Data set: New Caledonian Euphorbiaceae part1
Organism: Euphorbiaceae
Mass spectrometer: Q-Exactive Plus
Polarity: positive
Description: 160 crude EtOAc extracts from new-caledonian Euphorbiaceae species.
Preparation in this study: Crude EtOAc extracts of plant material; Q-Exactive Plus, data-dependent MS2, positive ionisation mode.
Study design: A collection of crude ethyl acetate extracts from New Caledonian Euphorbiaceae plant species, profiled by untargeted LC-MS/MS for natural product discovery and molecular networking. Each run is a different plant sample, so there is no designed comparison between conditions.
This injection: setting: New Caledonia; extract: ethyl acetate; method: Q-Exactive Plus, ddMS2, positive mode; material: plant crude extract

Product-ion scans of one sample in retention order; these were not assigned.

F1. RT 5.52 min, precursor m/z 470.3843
strong (>30%): 60.045 216.159
medium (5-30%): 67.055 69.070 74.061 81.070 83.086 93.070 95.086 109.101 121.101 198.149 280.263 298.274
weak (<5%): 97.102 107.086 135.117 250.253

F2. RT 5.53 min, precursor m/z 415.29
strong (>30%): 111.045 181.123
medium (5-30%): 81.071 95.086 107.086 112.048 125.061 135.118 145.102 163.113 164.116 182.127
weak (<5%): 55.055 93.071 135.081 136.121 153.128 210.150

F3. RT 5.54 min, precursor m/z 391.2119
strong (>30%): 211.096
medium (5-30%): 111.045 135.118 149.024 163.113 181.123 203.105 212.099 221.117
weak (<5%): 95.087 107.086 125.061 145.102 153.129 289.143

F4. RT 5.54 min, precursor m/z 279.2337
strong (>30%): 67.055 81.071 95.087 109.102
medium (5-30%): 55.055 69.071 79.055 83.087 93.071 107.087 121.102 123.118 131.086 135.118 137.133 149.024 149.133 173.134

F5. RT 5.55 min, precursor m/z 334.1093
strong (>30%): 290.082 318.077 319.084 334.108
medium (5-30%): 304.061 320.088
weak (<5%): 273.080 291.085 302.082

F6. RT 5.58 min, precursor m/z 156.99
strong (>30%): 74.938 115.965
medium (5-30%): 92.949 106.993 125.003 133.975
weak (<5%): 78.998 97.008 110.072 116.973

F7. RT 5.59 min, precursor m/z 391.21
strong (>30%): 149.024
medium (5-30%): 57.071 71.086 211.094 289.142 348.123
weak (<5%): 111.044 181.123 203.105 333.101

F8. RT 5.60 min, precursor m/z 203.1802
strong (>30%): 95.086 107.086 109.102 121.102 133.102 147.117 203.180
medium (5-30%): 67.055 69.071 81.071 84.960 91.055 93.071 105.070 119.086 123.117 161.133 175.149

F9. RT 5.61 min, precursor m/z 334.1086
strong (>30%): 290.082 318.077 319.084 334.108
medium (5-30%): 304.061
weak (<5%): 291.086 302.081 317.178 320.087

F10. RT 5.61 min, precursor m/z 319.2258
strong (>30%): 305.069
medium (5-30%): 81.070 319.223
weak (<5%): 60.045 69.034 69.071 95.086 109.102 119.086 121.102 137.097 147.117 159.117 272.209 301.204

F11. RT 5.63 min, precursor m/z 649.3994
strong (>30%): 174.990 185.011 189.006 203.022 333.151 334.156 335.152
medium (5-30%): 169.016 170.995 179.037 199.027 211.027 215.022 223.027 233.084 237.042 239.058 251.058

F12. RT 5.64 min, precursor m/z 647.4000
strong (>30%): 333.151
medium (5-30%): 283.114 331.135 332.155 334.154 351.162
weak (<5%): 285.131 329.119 350.166
